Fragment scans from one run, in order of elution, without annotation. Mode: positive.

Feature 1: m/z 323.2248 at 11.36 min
125.125 ... 95
139.105 ... 102
193.105 ... 75
195.143 ... 111
221.264 ... 91
223.023 ... 174
235.193 ... 89
241.176 ... 77
249.172 ... 179
261.199 ... 125
262.714 ... 170
265.128 ... 231
273.299 ... 80
280.068 ... 145
287.241 ... 215
305.194 ... 999
306.069 ... 292
320.267 ... 74

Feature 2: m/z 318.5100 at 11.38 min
95.098 ... 999
157.192 ... 85
169.191 ... 43
188.223 ... 66
233.266 ... 91
247.204 ... 102
259.178 ... 54
259.921 ... 189
282.221 ... 152

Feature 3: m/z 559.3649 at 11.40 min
327.402 ... 69
447.175 ... 75
456.495 ... 77
473.387 ... 131
474.041 ... 164
476.282 ... 70
489.427 ... 101
491.159 ... 106
499.262 ... 249
501.349 ... 249
502.386 ... 104
503.339 ... 430
522.847 ... 147
525.227 ... 69
539.832 ... 95
541.490 ... 999
542.277 ... 413
550.921 ... 93

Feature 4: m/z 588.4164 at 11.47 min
313.228 ... 78
400.331 ... 81
425.366 ... 76
472.295 ... 83
502.944 ... 392
506.355 ... 224
515.127 ... 137
525.134 ... 109
528.349 ... 133
529.138 ... 201
529.937 ... 191
530.712 ... 211
546.631 ... 81
552.465 ... 198
569.716 ... 175
570.679 ... 485
571.435 ... 410
588.421 ... 999

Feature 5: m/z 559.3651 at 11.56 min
499.287 ... 23
501.407 ... 21
503.186 ... 999
504.172 ... 26
523.399 ... 23
541.560 ... 90
542.490 ... 52

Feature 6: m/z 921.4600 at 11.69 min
431.152 ... 401
443.165 ... 125
457.175 ... 390
517.187 ... 180
531.239 ... 69
757.286 ... 999
831.319 ... 635

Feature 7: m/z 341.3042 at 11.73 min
81.090 ... 287
83.120 ... 142
95.093 ... 406
97.110 ... 405
99.114 ... 36
109.091 ... 319
111.099 ... 232
123.128 ... 261
125.105 ... 68
137.119 ... 165
151.134 ... 91
165.143 ... 60
179.201 ... 45
193.125 ... 33
249.215 ... 156
267.231 ... 500
285.225 ... 999
341.301 ... 997

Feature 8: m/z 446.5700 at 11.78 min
104.028 ... 87
105.063 ... 49
128.035 ... 118
146.114 ... 25
147.058 ... 999

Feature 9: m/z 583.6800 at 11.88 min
219.197 ... 252
413.372 ... 146
493.498 ... 138
498.266 ... 172
499.075 ... 140
507.304 ... 106
523.311 ... 205
524.518 ... 215
525.566 ... 999
526.582 ... 128
541.674 ... 100
545.217 ... 96
547.327 ... 332
551.556 ... 292
553.343 ... 125
565.386 ... 444
566.311 ... 202
574.887 ... 96

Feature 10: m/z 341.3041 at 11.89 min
81.073 ... 250
83.118 ... 102
85.074 ... 67
95.093 ... 288
97.074 ... 322
109.148 ... 254
111.083 ... 233
123.060 ... 215
125.165 ... 54
137.144 ... 125
151.104 ... 66
165.109 ... 70
249.253 ... 115
267.164 ... 437
280.980 ... 41
285.226 ... 999
323.247 ... 67
341.301 ... 836

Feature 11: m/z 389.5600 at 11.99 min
89.072 ... 999
180.106 ... 53
372.236 ... 36

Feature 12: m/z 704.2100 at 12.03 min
223.085 ... 144
297.028 ... 107
355.114 ... 110
356.134 ... 90
357.238 ... 97
371.155 ... 259
372.199 ... 152
373.130 ... 300
429.132 ... 148
430.237 ... 141
431.149 ... 395
445.129 ... 302
446.210 ... 203
447.092 ... 570
667.442 ... 194
668.486 ... 267
669.264 ... 999
686.635 ... 91

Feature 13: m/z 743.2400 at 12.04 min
184.077 ... 265
311.356 ... 158
524.263 ... 251
525.317 ... 158
657.677 ... 270
658.577 ... 583
667.458 ... 175
674.197 ... 204
675.357 ... 335
680.278 ... 221
683.280 ... 734
685.438 ... 485
699.475 ... 223
701.307 ... 180
707.164 ... 464
710.638 ... 205
725.356 ... 999
726.518 ... 309

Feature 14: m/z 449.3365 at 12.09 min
141.144 ... 144
147.168 ... 146
290.329 ... 216
291.303 ... 233
295.355 ... 118
309.305 ... 130
329.023 ... 152
351.226 ... 116
364.016 ... 381
365.045 ... 143
389.195 ... 233
390.982 ... 193
391.810 ... 165
403.446 ... 130
413.342 ... 337
430.801 ... 148
431.488 ... 999
433.189 ... 415

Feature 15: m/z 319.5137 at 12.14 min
121.132 ... 253
135.162 ... 482
137.139 ... 504
149.157 ... 283
151.088 ... 999
163.188 ... 269
205.217 ... 373
219.210 ... 558
231.283 ... 347
235.168 ... 370
237.055 ... 257
245.262 ... 258
249.306 ... 377
259.123 ... 328
259.935 ... 349
263.191 ... 323
273.275 ... 241
277.276 ... 433

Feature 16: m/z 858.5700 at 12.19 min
437.230 ... 174
557.232 ... 197
773.176 ... 999
774.179 ... 436
784.131 ... 206
794.892 ... 136
797.391 ... 280
798.493 ... 956
799.294 ... 335
800.438 ... 571
815.634 ... 423
822.238 ... 218
823.146 ... 143
828.598 ... 218
832.738 ... 213
840.311 ... 487
841.377 ... 493
848.611 ... 145

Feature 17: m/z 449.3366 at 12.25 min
98.095 ... 229
123.981 ... 209
130.113 ... 265
147.098 ... 999
161.797 ... 229
217.864 ... 217
237.128 ... 288
247.906 ... 286
329.738 ... 238

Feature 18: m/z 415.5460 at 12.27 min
115.072 ... 999

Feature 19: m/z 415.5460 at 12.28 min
115.029 ... 999
116.064 ... 23
119.038 ... 22
357.105 ... 37

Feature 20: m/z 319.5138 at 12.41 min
95.072 ... 182
121.112 ... 59
123.144 ... 144
137.143 ... 124
151.082 ... 220
175.122 ... 81
191.217 ... 62
205.244 ... 73
219.229 ... 131
221.278 ... 79
235.291 ... 100
249.279 ... 74
259.021 ... 64
263.312 ... 171
278.995 ... 50
283.103 ... 81
291.329 ... 56
301.297 ... 999

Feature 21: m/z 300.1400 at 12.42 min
80.972 ... 113
106.083 ... 124
168.116 ... 149
188.031 ... 82
207.145 ... 66
211.067 ... 182
212.158 ... 63
214.956 ... 120
226.094 ... 99
232.201 ... 82
239.971 ... 183
242.085 ... 117
242.996 ... 232
244.185 ... 250
244.840 ... 74
263.903 ... 85
282.325 ... 999
283.223 ... 821

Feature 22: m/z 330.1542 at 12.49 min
145.127 ... 271
186.114 ... 758
187.183 ... 116
198.168 ... 104
207.100 ... 316
245.013 ... 103
256.252 ... 177
257.309 ... 112
258.208 ... 138
270.075 ... 999
271.084 ... 183
272.201 ... 191
284.317 ... 124
288.128 ... 194
288.873 ... 106
311.354 ... 183
312.262 ... 547
313.236 ... 311

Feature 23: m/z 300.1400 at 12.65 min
100.033 ... 70
155.180 ... 67
180.829 ... 132
188.136 ... 52
214.969 ... 312
226.921 ... 135
232.118 ... 59
240.226 ... 214
241.113 ... 160
242.025 ... 95
252.303 ... 53
255.051 ... 220
258.246 ... 129
258.984 ... 137
263.172 ... 55
282.107 ... 460
283.136 ... 999
283.864 ... 96

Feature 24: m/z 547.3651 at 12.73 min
135.105 ... 36
210.190 ... 197
227.196 ... 38
237.211 ... 87
311.280 ... 42
413.269 ... 59
429.019 ... 36
431.151 ... 39
462.029 ... 86
487.156 ... 201
489.193 ... 141
511.031 ... 95
512.013 ... 53
512.893 ... 51
528.330 ... 63
529.424 ... 526
530.353 ... 999
538.371 ... 52

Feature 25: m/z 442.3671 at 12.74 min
117.029 ... 41
129.078 ... 38
133.865 ... 43
145.861 ... 46
216.264 ... 37
258.731 ... 39
269.247 ... 48
309.280 ... 63
316.164 ... 52
350.165 ... 41
357.147 ... 999
358.149 ... 58
385.178 ... 360
437.908 ... 47

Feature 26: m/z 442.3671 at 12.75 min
313.281 ... 98
314.916 ... 87
316.347 ... 97
330.292 ... 60
357.147 ... 999
358.311 ... 88
367.156 ... 56
369.291 ... 231
382.169 ... 220
383.082 ... 226
384.105 ... 148
385.162 ... 380
399.109 ... 61
400.172 ... 64
407.262 ... 104
424.396 ... 296
425.337 ... 296
433.972 ... 204

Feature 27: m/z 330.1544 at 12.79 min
145.148 ... 80
186.085 ... 166
207.240 ... 64
220.122 ... 29
256.256 ... 27
258.093 ... 30
268.337 ... 93
269.219 ... 26
270.188 ... 115
270.927 ... 24
272.001 ... 42
273.011 ... 29
288.987 ... 26
294.044 ... 37
295.049 ... 37
312.264 ... 104
313.195 ... 61
330.154 ... 999

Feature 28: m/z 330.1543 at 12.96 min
73.077 ... 94
130.149 ... 138
145.059 ... 133
185.999 ... 999
207.195 ... 482
237.253 ... 106
244.826 ... 142
256.195 ... 168
258.074 ... 113
268.282 ... 583
269.178 ... 286
270.227 ... 836
271.043 ... 134
272.232 ... 328
294.054 ... 144
311.225 ... 148
312.289 ... 550
313.201 ... 281

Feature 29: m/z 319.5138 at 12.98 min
123.164 ... 96
127.102 ... 76
133.132 ... 63
149.174 ... 77
191.184 ... 81
209.154 ... 102
219.280 ... 84
235.078 ... 98
259.003 ... 129
260.084 ... 135
261.089 ... 248
263.150 ... 91
273.221 ... 55
277.078 ... 102
278.974 ... 68
283.114 ... 67
301.287 ... 999
302.254 ... 150

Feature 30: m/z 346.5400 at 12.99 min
163.885 ... 363
173.897 ... 319
199.909 ... 373
220.162 ... 342
220.935 ... 390
236.008 ... 332
244.883 ... 543
260.162 ... 639
321.160 ... 360
329.267 ... 352
343.745 ... 999

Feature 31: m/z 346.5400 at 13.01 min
219.176 ... 143
227.182 ... 171
229.773 ... 115
241.192 ... 114
261.166 ... 282
276.694 ... 112
284.227 ... 107
286.076 ... 185
287.173 ... 350
288.998 ... 212
291.182 ... 116
303.196 ... 200
304.332 ... 228
307.033 ... 115
308.959 ... 193
311.044 ... 205
328.178 ... 999
329.172 ... 740

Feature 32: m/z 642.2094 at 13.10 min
148.050 ... 65
223.063 ... 144
227.028 ... 70
237.079 ... 450
266.227 ... 64
266.998 ... 147
281.051 ... 257
285.010 ... 132
323.776 ... 66
325.711 ... 66
331.919 ... 68
341.016 ... 117
355.070 ... 999
499.016 ... 60
507.269 ... 69
534.826 ... 59
616.190 ... 64
624.426 ... 136

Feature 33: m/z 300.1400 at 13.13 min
97.095 ... 82
133.105 ... 97
136.130 ... 101
145.056 ... 44
170.052 ... 201
171.173 ... 96
182.091 ... 252
211.223 ... 56
214.974 ... 90
226.775 ... 64
241.098 ... 103
242.146 ... 113
245.065 ... 136
256.155 ... 256
259.013 ... 288
264.084 ... 152
282.245 ... 497
283.200 ... 999

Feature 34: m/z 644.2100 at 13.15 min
91.876 ... 376
96.897 ... 240
133.086 ... 390
237.079 ... 451
249.084 ... 277
281.049 ... 466
316.843 ... 260
336.128 ... 255
355.071 ... 499
356.070 ... 623
357.069 ... 999
389.426 ... 260
474.248 ... 259
565.781 ... 255
569.183 ... 247

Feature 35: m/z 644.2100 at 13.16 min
223.114 ... 86
225.064 ... 46
355.075 ... 105
356.067 ... 76
356.998 ... 155
371.025 ... 150
371.997 ... 105
373.044 ... 277
445.213 ... 62
446.073 ... 60
447.058 ... 210
579.151 ... 52
584.114 ... 36
594.313 ... 136
595.110 ... 999
609.072 ... 188
626.429 ... 42
627.477 ... 211

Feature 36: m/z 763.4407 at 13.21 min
120.966 ... 66
184.074 ... 39
361.275 ... 21
362.278 ... 16
383.253 ... 27
384.254 ... 19
402.239 ... 42
403.241 ... 21
439.127 ... 45
441.236 ... 47
442.238 ... 19
481.232 ... 44
482.234 ... 23
495.191 ... 90
533.263 ... 15
579.380 ... 129
705.394 ... 25
763.435 ... 999

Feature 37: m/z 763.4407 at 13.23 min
402.345 ... 71
403.284 ... 69
481.323 ... 110
482.341 ... 137
546.275 ... 38
639.509 ... 29
677.575 ... 36
678.289 ... 70
679.060 ... 63
703.123 ... 64
705.332 ... 999
706.089 ... 38
716.519 ... 27
720.530 ... 26
727.231 ... 65
728.151 ... 31
745.714 ... 104
746.634 ... 62

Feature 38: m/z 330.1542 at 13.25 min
118.121 ... 89
128.926 ... 87
145.187 ... 208
186.133 ... 869
207.130 ... 376
211.125 ... 110
227.275 ... 96
255.308 ... 140
258.136 ... 156
270.237 ... 999
271.091 ... 165
272.291 ... 227
285.151 ... 86
286.196 ... 113
288.942 ... 115
294.115 ... 148
312.344 ... 670
313.309 ... 231

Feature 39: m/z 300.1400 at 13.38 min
131.021 ... 140
158.051 ... 180
163.083 ... 69
167.955 ... 97
200.188 ... 117
210.102 ... 87
234.791 ... 86
240.082 ... 796
241.016 ... 160
244.142 ... 81
244.967 ... 179
259.147 ... 151
263.986 ... 355
265.114 ... 155
265.988 ... 76
282.161 ... 635
283.169 ... 999
298.358 ... 70

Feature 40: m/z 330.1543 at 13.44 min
145.156 ... 515
148.058 ... 84
186.124 ... 743
207.197 ... 615
213.259 ... 102
238.031 ... 203
244.991 ... 99
246.178 ... 110
255.258 ... 255
256.273 ... 129
258.186 ... 181
268.224 ... 772
270.156 ... 999
270.924 ... 418
272.029 ... 329
311.379 ... 401
312.199 ... 609
313.234 ... 420

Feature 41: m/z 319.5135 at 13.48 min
133.082 ... 273
151.183 ... 911
193.026 ... 310
217.144 ... 161
234.087 ... 265
259.019 ... 411
260.133 ... 251
260.986 ... 262
261.923 ... 178
262.994 ... 717
263.960 ... 154
275.337 ... 206
278.050 ... 225
283.190 ... 249
284.020 ... 186
287.208 ... 230
301.230 ... 999
302.343 ... 519

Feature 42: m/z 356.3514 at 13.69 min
100.158 ... 281
283.280 ... 999

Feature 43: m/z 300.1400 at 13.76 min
106.122 ... 65
163.209 ... 69
168.055 ... 143
179.087 ... 59
189.153 ... 69
214.821 ... 84
216.019 ... 89
232.215 ... 213
236.077 ... 95
238.184 ... 57
240.113 ... 303
240.942 ... 86
242.157 ... 54
245.149 ... 77
258.108 ... 179
269.256 ... 94
282.216 ... 975
283.232 ... 999

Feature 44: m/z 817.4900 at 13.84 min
264.975 ... 27
282.983 ... 999
535.487 ... 303
547.220 ... 24
557.445 ... 269
575.499 ... 39

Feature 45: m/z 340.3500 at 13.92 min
95.098 ... 26
125.165 ... 25
150.198 ... 33
164.190 ... 26
178.183 ... 28
185.188 ... 40
226.229 ... 35
227.190 ... 41
241.218 ... 40
242.223 ... 26
269.294 ... 42
284.282 ... 26
303.317 ... 53
304.298 ... 492
305.316 ... 483
322.326 ... 767
323.330 ... 999
340.351 ... 302

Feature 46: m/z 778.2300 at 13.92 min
281.070 ... 140
355.128 ... 121
357.033 ... 99
371.143 ... 112
373.079 ... 146
429.091 ... 107
430.089 ... 80
430.980 ... 128
439.513 ... 77
440.340 ... 90
441.313 ... 74
447.092 ... 183
503.102 ... 201
504.174 ... 165
505.156 ... 293
521.075 ... 120
742.547 ... 385
743.197 ... 999

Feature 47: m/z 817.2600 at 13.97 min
264.992 ... 26
282.968 ... 999
535.495 ... 373
547.271 ... 21
557.453 ... 304
575.457 ... 49
799.590 ... 43

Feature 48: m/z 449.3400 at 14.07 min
122.831 ... 566
124.096 ... 533
149.024 ... 798
150.027 ... 999
258.972 ... 563
293.154 ... 588
333.911 ... 584
432.152 ... 963

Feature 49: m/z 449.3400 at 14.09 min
85.093 ... 515
142.156 ... 559
289.082 ... 340
290.186 ... 749
291.215 ... 588
307.251 ... 203
308.136 ... 292
309.229 ... 424
364.063 ... 358
365.002 ... 311
389.082 ... 434
390.177 ... 383
390.997 ... 543
393.051 ... 426
413.152 ... 428
431.293 ... 999
432.156 ... 330
433.109 ... 202

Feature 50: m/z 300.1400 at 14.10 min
89.898 ... 80
106.095 ... 101
113.113 ... 164
115.088 ... 103
170.146 ... 87
192.230 ... 102
199.209 ... 93
208.148 ... 156
213.101 ... 78
214.911 ... 139
240.192 ... 292
240.915 ... 283
242.083 ... 185
243.068 ... 229
245.177 ... 238
263.178 ... 122
282.045 ... 999
283.285 ... 956

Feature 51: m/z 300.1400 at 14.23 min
105.118 ... 62
128.885 ... 110
149.091 ... 62
177.130 ... 64
183.113 ... 53
186.164 ... 105
215.083 ... 74
226.227 ... 53
240.078 ... 240
241.103 ... 74
242.072 ... 286
244.182 ... 151
246.222 ... 59
272.199 ... 97
277.150 ... 79
281.135 ... 150
282.239 ... 999
283.183 ... 837

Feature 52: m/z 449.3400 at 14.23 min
93.992 ... 590
94.971 ... 416
100.038 ... 437
135.155 ... 452
149.023 ... 999
150.026 ... 650
187.175 ... 457
325.108 ... 455
335.225 ... 500

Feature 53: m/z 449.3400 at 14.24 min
85.116 ... 400
141.166 ... 811
289.207 ... 266
290.194 ... 513
291.245 ... 784
295.255 ... 217
308.268 ... 237
309.279 ... 338
363.775 ... 254
364.855 ... 252
389.260 ... 475
389.984 ... 206
391.119 ... 254
392.066 ... 177
393.163 ... 388
403.468 ... 158
413.151 ... 376
431.435 ... 999

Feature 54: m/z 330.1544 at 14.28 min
130.034 ... 166
145.171 ... 202
186.174 ... 950
207.098 ... 309
238.186 ... 160
244.970 ... 150
258.118 ... 203
259.240 ... 109
262.194 ... 108
269.213 ... 256
270.204 ... 999
270.991 ... 165
272.195 ... 402
272.980 ... 114
295.322 ... 113
311.237 ... 377
312.217 ... 364
313.129 ... 358

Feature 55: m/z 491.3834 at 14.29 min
128.953 ... 127
147.969 ... 96
156.137 ... 126
159.098 ... 420
162.962 ... 88
164.920 ... 705
174.149 ... 183
191.125 ... 377
225.228 ... 106
257.170 ... 87
270.242 ... 305
357.147 ... 449
371.162 ... 999
372.165 ... 289
379.122 ... 475
435.124 ... 190
435.184 ... 269
474.199 ... 152

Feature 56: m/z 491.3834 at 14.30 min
159.074 ... 116
270.308 ... 335
371.311 ... 344
373.092 ... 127
380.103 ... 117
401.360 ... 164
405.932 ... 178
431.087 ... 381
432.355 ... 350
433.292 ... 468
434.133 ... 114
435.257 ... 999
446.872 ... 163
455.160 ... 344
456.388 ... 113
473.306 ... 918
474.296 ... 364
482.704 ... 618

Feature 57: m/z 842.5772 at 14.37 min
406.130 ... 286
486.100 ... 515
505.419 ... 504
642.413 ... 342
666.604 ... 396
697.619 ... 389
698.920 ... 340
726.296 ... 583
758.099 ... 876
779.210 ... 427
784.939 ... 149
786.651 ... 434
797.009 ... 192
806.906 ... 441
824.694 ... 649
825.608 ... 258
826.761 ... 333
833.596 ... 999

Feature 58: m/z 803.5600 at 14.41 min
203.213 ... 64
204.151 ... 34
219.147 ... 999
220.170 ... 764
221.150 ... 186
505.081 ... 22
562.258 ... 25
729.646 ... 57
730.562 ... 108
784.487 ... 45
785.881 ... 232
786.554 ... 610

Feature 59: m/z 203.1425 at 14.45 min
79.075 ... 49
105.025 ... 52
123.112 ... 34
133.138 ... 220
135.108 ... 74
143.011 ... 265
145.171 ... 370
147.140 ... 154
159.166 ... 162
161.178 ... 591
167.152 ... 52
175.177 ... 999
185.228 ... 433
186.161 ... 108
187.053 ... 81
188.226 ... 121
193.168 ... 39

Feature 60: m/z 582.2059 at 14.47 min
237.057 ... 391
311.081 ... 47
371.077 ... 75
532.532 ... 115
533.143 ... 999
533.847 ... 20

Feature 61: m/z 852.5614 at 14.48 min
491.258 ... 103
608.983 ... 119
616.426 ... 152
633.168 ... 145
634.294 ... 344
711.478 ... 119
765.582 ... 324
767.151 ... 232
768.195 ... 246
793.577 ... 255
794.661 ... 255
796.462 ... 152
808.616 ... 219
810.667 ... 112
815.077 ... 117
833.745 ... 137
834.633 ... 999
835.646 ... 219

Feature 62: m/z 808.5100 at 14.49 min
152.007 ... 57
153.011 ... 7
219.174 ... 29
220.178 ... 21
241.156 ... 26
242.160 ... 20
370.173 ... 109
371.177 ... 108
372.179 ... 39
588.341 ... 23
589.344 ... 87
590.347 ... 77
808.514 ... 999

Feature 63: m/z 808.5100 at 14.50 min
241.117 ... 81
242.110 ... 50
370.162 ... 455
371.137 ... 429
372.150 ... 123
588.347 ... 326
589.345 ... 999
590.326 ... 685

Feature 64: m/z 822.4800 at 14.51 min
300.112 ... 91
343.139 ... 20
386.182 ... 161
518.251 ... 170
548.407 ... 34
604.312 ... 999
737.075 ... 39
762.294 ... 28
763.461 ... 33
764.486 ... 25
766.412 ... 512
803.682 ... 21
804.600 ... 75
805.671 ... 37

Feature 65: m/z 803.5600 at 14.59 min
203.059 ... 62
204.052 ... 43
219.128 ... 999
220.128 ... 701
221.173 ... 167
562.329 ... 34
729.400 ... 62
730.406 ... 105
785.141 ... 97
786.395 ... 799

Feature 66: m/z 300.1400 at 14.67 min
93.945 ... 30
100.110 ... 57
108.127 ... 35
168.174 ... 41
168.966 ... 48
188.977 ... 85
196.069 ... 53
214.890 ... 144
229.214 ... 110
233.051 ... 43
240.200 ... 514
241.140 ... 131
252.100 ... 30
254.064 ... 28
256.956 ... 111
264.269 ... 410
282.231 ... 497
283.267 ... 999

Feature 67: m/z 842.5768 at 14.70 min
463.507 ... 312
485.368 ... 433
506.537 ... 198
522.342 ... 213
586.392 ... 233
657.557 ... 233
726.968 ... 316
754.573 ... 233
757.363 ... 366
758.335 ... 276
779.735 ... 242
782.495 ... 813
784.239 ... 259
785.178 ... 262
786.453 ... 185
798.516 ... 464
824.645 ... 999
825.630 ... 602

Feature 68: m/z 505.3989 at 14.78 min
285.099 ... 54
371.159 ... 68
377.261 ... 62
385.317 ... 146
407.303 ... 589
408.400 ... 138
420.300 ... 68
421.184 ... 94
445.140 ... 158
446.039 ... 70
447.423 ... 261
448.230 ... 59
462.374 ... 62
463.238 ... 51
469.313 ... 127
487.463 ... 353
488.279 ... 253
497.076 ... 999

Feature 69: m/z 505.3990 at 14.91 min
320.698 ... 67
385.166 ... 73
386.666 ... 60
389.158 ... 79
407.374 ... 279
419.347 ... 91
420.276 ... 164
420.936 ... 247
429.341 ... 70
444.191 ... 105
445.265 ... 281
446.722 ... 347
448.035 ... 124
469.135 ... 219
469.868 ... 110
487.295 ... 631
488.340 ... 305
496.997 ... 999

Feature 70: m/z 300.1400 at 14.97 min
80.989 ... 169
114.094 ... 69
125.119 ... 77
143.128 ... 80
168.090 ... 228
200.165 ... 121
214.986 ... 119
218.922 ... 290
223.107 ... 84
236.997 ... 68
238.868 ... 153
240.278 ... 801
241.158 ... 654
242.180 ... 650
254.072 ... 264
258.963 ... 220
265.140 ... 335
283.255 ... 999

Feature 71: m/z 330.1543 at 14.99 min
145.189 ... 264
163.123 ... 92
186.035 ... 999
198.220 ... 92
207.144 ... 271
220.238 ... 83
238.206 ... 217
244.995 ... 92
256.221 ... 146
258.295 ... 264
270.287 ... 833
271.068 ... 138
272.153 ... 268
273.149 ... 135
289.127 ... 94
294.248 ... 209
312.247 ... 554
313.241 ... 324

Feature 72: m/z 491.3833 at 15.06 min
128.953 ... 149
133.866 ... 94
164.921 ... 530
197.072 ... 87
270.243 ... 317
274.097 ... 103
283.814 ... 87
357.145 ... 571
371.162 ... 999
372.163 ... 201
381.181 ... 153
385.092 ... 123
435.125 ... 383
459.433 ... 103
474.201 ... 130

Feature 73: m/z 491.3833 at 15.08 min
270.322 ... 424
371.219 ... 341
372.152 ... 336
375.100 ... 184
405.983 ... 242
406.924 ... 472
431.207 ... 291
432.101 ... 263
433.173 ... 624
434.066 ... 187
435.109 ... 532
436.315 ... 227
455.005 ... 646
455.999 ... 369
473.292 ... 999
474.278 ... 521
475.426 ... 294
482.975 ... 595

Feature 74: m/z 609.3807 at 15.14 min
297.859 ... 118
362.938 ... 299
365.258 ... 204
419.274 ... 999
441.419 ... 225
475.355 ... 911
493.051 ... 196
549.314 ... 171
550.247 ... 318
551.086 ... 314
553.306 ... 532
555.272 ... 187
568.699 ... 172
572.604 ... 164
573.362 ... 317
591.349 ... 531
592.290 ... 341
600.413 ... 336

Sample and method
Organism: Homo sapiens
Instrument: LTQ Velos ETD
Material: cerebrospinal fluid
Method: lipidomics LC-MS/MS positive mode
Clinical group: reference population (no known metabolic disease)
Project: Undiagnosed Disease Network Study Results, CSF lipidomics and metabolomics
Repository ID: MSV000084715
